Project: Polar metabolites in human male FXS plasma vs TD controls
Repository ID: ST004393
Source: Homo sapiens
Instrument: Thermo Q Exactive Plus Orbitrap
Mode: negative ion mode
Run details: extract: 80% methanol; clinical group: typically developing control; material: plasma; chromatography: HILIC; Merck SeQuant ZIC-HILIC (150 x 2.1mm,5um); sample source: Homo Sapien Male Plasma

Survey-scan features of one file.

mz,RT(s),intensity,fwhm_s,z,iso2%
165.077,533,9.7e4,7,-,-
176.057,533,9.2e4,6,-,-
110.043,533,8.8e4,7,-,-
164.082,533,8.6e4,6,-,-
95.012,533,8.6e4,29,-,-
226.073,533,8.4e4,13,-,-
241.084,533,8.4e4,6,-,-
239.105,533,8.2e4,7,-,-
172.969,533,7.9e4,6,-,-
227.104,533,7.1e4,3,-,-
315.072,533,1.8e5,13,-,-
374.979,533,8.5e4,15,-,-
173.008,535,4.5e5,13,-,-
139.006,535,2.3e5,10,-,-
173.496,535,1.6e5,11,-,-
164.071,535,1.1e5,26,-,-
136.039,535,8.7e4,7,-,-
118.021,535,7.7e4,11,-,-
143.070,535,7.6e4,24,-,-
265.148,535,2.9e5,30,-,-
282.252,535,7.5e4,14,-,-
88.039,536,5.1e5,128,-,-
136.043,536,1.9e5,17,-,-
123.901,536,9.0e4,29,-,-
79.956,536,7.0e4,6,-,-
315.216,536,7.9e4,7,-,-
110.975,537,1.6e5,127,-,-
135.011,537,1.4e5,101,-,-
171.006,537,1.0e5,11,-,-
138.055,537,6.5e4,6,-,-
277.184,538,6.5e4,20,-,-
96.976,539,8.1e5,6,-,-
135.944,539,7.9e5,16,-,-
166.014,539,7.4e5,10,1,-
132.029,539,5.9e5,23,-,-
112.039,539,5.7e5,16,-,-
133.051,539,4.9e5,4,-,-
348.998,539,3.5e5,9,1,16
137.939,539,3.1e5,14,-,-
185.082,539,1.6e5,7,-,-
